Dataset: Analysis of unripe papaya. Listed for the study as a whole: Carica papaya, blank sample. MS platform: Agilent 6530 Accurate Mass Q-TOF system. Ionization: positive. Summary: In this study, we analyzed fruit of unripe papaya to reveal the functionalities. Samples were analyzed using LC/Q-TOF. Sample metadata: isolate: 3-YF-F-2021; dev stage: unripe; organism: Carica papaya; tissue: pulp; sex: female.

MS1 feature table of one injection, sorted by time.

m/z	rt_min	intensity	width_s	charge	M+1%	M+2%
140.954	13.82	1.4e3	6	-	-	-
97.969	13.83	2.9e3	58	-	-	-
151.950	13.83	1.5e3	10	-	-	-
435.239	13.84	1.6e3	7	-	-	-
135.101	13.86	1.5e3	10	-	-	-
223.988	13.89	1.5e3	6	-	-	-
128.024	13.90	1.3e3	10	-	-	-
274.202	13.91	2.8e3	6	1	15	-
151.034	13.94	4.2e3	3	-	-	-
151.950	13.95	1.6e3	14	-	-	-
420.253	13.96	1.7e3	2	-	-	-
140.956	13.97	1.3e3	3	-	-	-
922.010	13.99	1.6e3	6	1	20	-
140.952	14.01	1.3e3	2	-	-	-
140.955	14.03	1.7e3	7	-	-	-
182.976	14.03	1.3e3	2	-	-	-
223.990	14.06	1.5e3	8	-	-	-
218.102	14.08	2.4e3	2	-	-	-
420.247	14.11	4.0e3	3	-	-	-
96.961	14.12	1.3e3	20	-	-	-
218.102	14.14	1.4e3	3	-	-	-
168.050	14.16	3.2e3	91	1	22	17
580.293	14.18	1.4e3	5	-	-	-
117.091	14.19	1.3e3	16	-	-	-
143.000	14.19	2.6e3	13	-	-	-
140.953	14.21	1.3e3	3	-	-	-
59.050	14.22	2.6e3	36	-	-	-
135.101	14.24	1.9e3	24	-	-	-
143.003	14.25	2.3e3	2	-	-	-
223.989	14.27	1.6e3	29	-	-	-
111.010	14.29	2.2e3	76	-	-	-
182.977	14.32	1.6e3	5	-	-	-
97.969	14.33	2.2e3	91	-	-	-
140.954	14.33	1.4e3	13	-	-	-
158.004	14.35	1.9e3	2	-	-	-
421.254	14.36	2.0e3	5	-	-	-
122.964	14.38	2.2e3	142	-	-	-
959.966	14.38	1.6e3	1	-	-	-
158.001	14.40	1.8e3	5	-	-	-
182.972	14.42	1.4e3	5	-	-	-
149.044	14.42	1.5e3	3	-	-	-
182.979	14.44	1.3e3	3	-	-	-
436.253	14.47	1.8e3	22	-	-	-
155.154	14.53	3.9e3	8	-	-	-
125.986	14.54	3.9e3	193	-	-	-
436.258	14.54	1.4e3	3	-	-	-
143.001	14.55	2.6e3	34	-	-	-
182.976	14.61	1.4e3	7	-	-	-
140.955	14.62	1.4e3	17	-	-	-
550.286	14.62	1.4e3	6	-	-	-
420.248	14.67	1.4e3	10	-	-	-
182.969	14.67	1.4e3	3	-	-	-
418.404	14.67	1.4e3	3	-	-	-
436.254	14.68	1.4e3	8	-	-	-
114.091	14.68	1.4e3	12	-	-	-
385.232	14.69	4.2e3	6	1	26	-
128.024	14.69	1.3e3	10	-	-	-
152.036	14.69	1.3e3	21	-	-	-
149.952	14.72	2.3e3	62	-	-	-
223.992	14.75	1.8e3	2	-	-	-
122.963	14.82	2.1e3	75	-	-	-
158.002	14.82	2.0e3	24	-	-	-
223.988	14.82	1.6e3	18	-	-	-
436.251	14.82	1.4e3	13	-	-	-
365.119	14.84	3.3e3	5	-	-	-
381.094	14.84	1.6e3	5	-	-	-
130.964	14.84	1.3e3	14	-	-	-
360.164	14.84	3.3e3	4	1	19	-
163.074	14.84	3.0e3	5	-	-	-
419.251	14.86	4.1e3	1	-	-	-
153.951	14.86	1.3e3	6	-	-	-
143.000	14.87	2.3e3	8	-	-	-
149.045	14.88	1.3e3	8	-	-	-
140.955	14.94	1.3e3	11	-	-	-
114.092	14.95	1.5e3	15	-	-	-
223.990	14.96	1.5e3	2	-	-	-
143.001	14.98	2.5e3	3	-	-	-
312.164	14.99	2.6e3	3	-	-	-
149.044	15.01	1.5e3	9	-	-	-
223.988	15.06	1.8e3	20	-	-	-
158.002	15.08	1.8e3	16	-	-	-
130.964	15.14	1.4e3	19	-	-	-
149.048	15.14	1.3e3	2	-	-	-
143.001	15.20	2.4e3	11	-	-	-
131.161	15.20	1.6e3	6	-	-	-
419.244	15.25	1.5e3	9	-	-	-
254.174	15.28	2.4e3	8	-	-	-
418.241	15.39	3.3e3	8	-	-	-
130.964	15.41	1.3e3	14	-	-	-
391.157	15.43	2.2e3	5	-	-	-
143.000	15.44	2.7e3	38	-	-	-
168.049	15.45	3.4e3	55	-	-	-
112.006	15.46	2.3e3	45	-	-	-
666.293	15.48	2.3e3	4	1	37	-
344.225	15.49	1.5e3	6	-	-	-
158.001	15.50	1.9e3	25	-	-	-
182.972	15.50	1.4e3	10	-	-	-
223.988	15.56	1.7e3	21	-	-	-
140.953	15.56	1.5e3	4	-	-	-
152.068	15.57	2.6e3	6	-	-	-
314.123	15.59	1.4e3	5	-	-	-
111.012	15.60	1.5e3	2	-	-	-
418.241	15.60	1.3e3	8	-	-	-
114.091	15.64	2.2e3	19	-	-	-
420.257	15.64	1.4e3	4	-	-	-
182.973	15.64	1.3e3	4	-	-	-
344.226	15.67	3.7e3	10	-	-	-
374.215	15.71	2.8e3	5	1	24	-
182.969	15.80	1.4e3	8	-	-	-
220.168	15.82	1.3e3	6	-	-	-
504.240	15.83	3.2e3	6	1	32	-
274.200	15.84	1.8e3	20	-	-	-
259.197	15.84	1.6e3	3	-	-	-
288.143	15.91	2.5e3	5	-	-	-
293.098	15.91	1.7e3	3	-	-	-
309.071	15.91	1.5e3	4	-	-	-
158.001	15.93	1.9e3	23	-	-	-
462.231	15.93	1.4e3	7	1	30	-
140.952	15.94	1.4e3	10	-	-	-
193.142	15.95	2.6e3	7	-	-	-
149.952	15.96	2.5e3	45	-	-	-
193.141	15.97	2.2e3	2	-	-	-
117.092	15.97	1.4e3	9	-	-	-
223.988	15.99	1.8e3	22	-	-	-
168.049	16.03	2.8e3	29	-	-	-
143.001	16.03	2.2e3	6	-	-	-
158.002	16.04	1.7e3	11	-	-	-
122.966	16.06	1.5e3	1	-	-	-
149.044	16.07	2.3e3	31	-	-	-
441.146	16.07	2.4e3	1	-	-	-
128.024	16.07	1.3e3	11	-	-	-
256.316	16.08	2.3e3	8	-	-	-
111.010	16.09	2.1e3	137	-	-	-
441.139	16.09	3.0e3	2	-	-	-
223.987	16.11	1.8e3	22	-	-	-
425.139	16.13	1.8e3	4	-	-	-
188.094	16.16	1.4e3	2	-	-	-
117.091	16.17	1.6e3	20	-	-	-
446.199	16.18	1.4e3	4	-	-	-
193.142	16.18	4.2e3	22	-	-	-
140.954	16.18	1.3e3	10	-	-	-
188.092	16.19	1.7e3	3	-	-	-
59.050	16.19	1.7e3	9	-	-	-
130.158	16.20	1.3e3	10	-	-	-
143.001	16.20	2.3e3	25	-	-	-
188.091	16.26	1.3e3	1	-	-	-
182.969	16.28	1.3e3	4	-	-	-
372.199	16.30	2.6e3	4	-	-	-
319.205	16.32	2.8e3	5	2	43	-
188.091	16.32	1.4e3	4	-	-	-
97.969	16.33	1.9e3	66	-	-	-
151.949	16.38	1.3e3	13	-	-	-
223.991	16.38	1.5e3	2	-	-	-
223.987	16.40	1.5e3	3	-	-	-
122.964	16.43	2.0e3	70	-	-	-
140.953	16.45	1.4e3	10	-	-	-
328.713	16.45	1.6e3	6	-	-	-
328.212	16.49	3.8e3	3	-	-	-
315.139	16.49	1.5e3	5	-	-	-
158.002	16.49	1.8e3	21	-	-	-
131.107	16.49	1.6e3	4	-	-	-
168.050	16.50	2.8e3	40	-	-	-
310.187	16.50	1.8e3	3	-	-	-
136.075	16.52	2.1e3	5	-	-	-
257.193	16.52	1.6e3	12	-	-	-
182.972	16.52	1.3e3	12	-	-	-
136.077	16.53	2.0e3	5	-	-	-
193.142	16.54	3.5e3	10	-	-	-
142.999	16.54	2.2e3	2	-	-	-
112.006	16.54	1.8e3	14	-	-	-
433.278	16.54	1.7e3	2	-	-	-
328.208	16.54	1.5e3	4	-	-	-
149.952	16.56	1.8e3	12	-	-	-
223.988	16.61	1.9e3	24	-	-	-
140.953	16.62	1.4e3	20	-	-	-
158.964	16.65	3.2e3	18	-	-	-
149.044	16.65	2.8e3	38	-	-	-
193.143	16.69	2.0e3	8	-	-	-
382.170	16.69	1.4e3	4	-	-	-
149.953	16.70	2.0e3	28	-	-	-
152.038	16.73	1.3e3	11	-	-	-
230.104	16.73	1.3e3	1	-	-	-
111.010	16.74	1.8e3	3	-	-	-
131.107	16.79	3.2e3	5	-	-	-
182.974	16.80	1.4e3	5	-	-	-
128.026	16.80	1.3e3	9	-	-	-
310.184	16.80	4.2e3	2	1	19	-
149.044	16.81	2.4e3	4	-	-	-
331.114	16.81	1.7e3	3	-	-	-
158.002	16.84	1.6e3	13	-	-	-
193.143	16.84	1.3e3	7	-	-	-
149.045	16.91	3.1e3	19	-	-	-
111.011	16.91	1.9e3	22	-	-	-
223.992	16.92	1.5e3	3	-	-	-
419.255	16.93	1.7e3	6	-	-	-
112.007	16.96	1.8e3	16	-	-	-
103.956	17.01	1.3e3	12	-	-	-
140.953	17.01	1.4e3	9	-	-	-
266.176	17.02	3.2e3	3	2	32	-
223.989	17.02	1.8e3	10	-	-	-
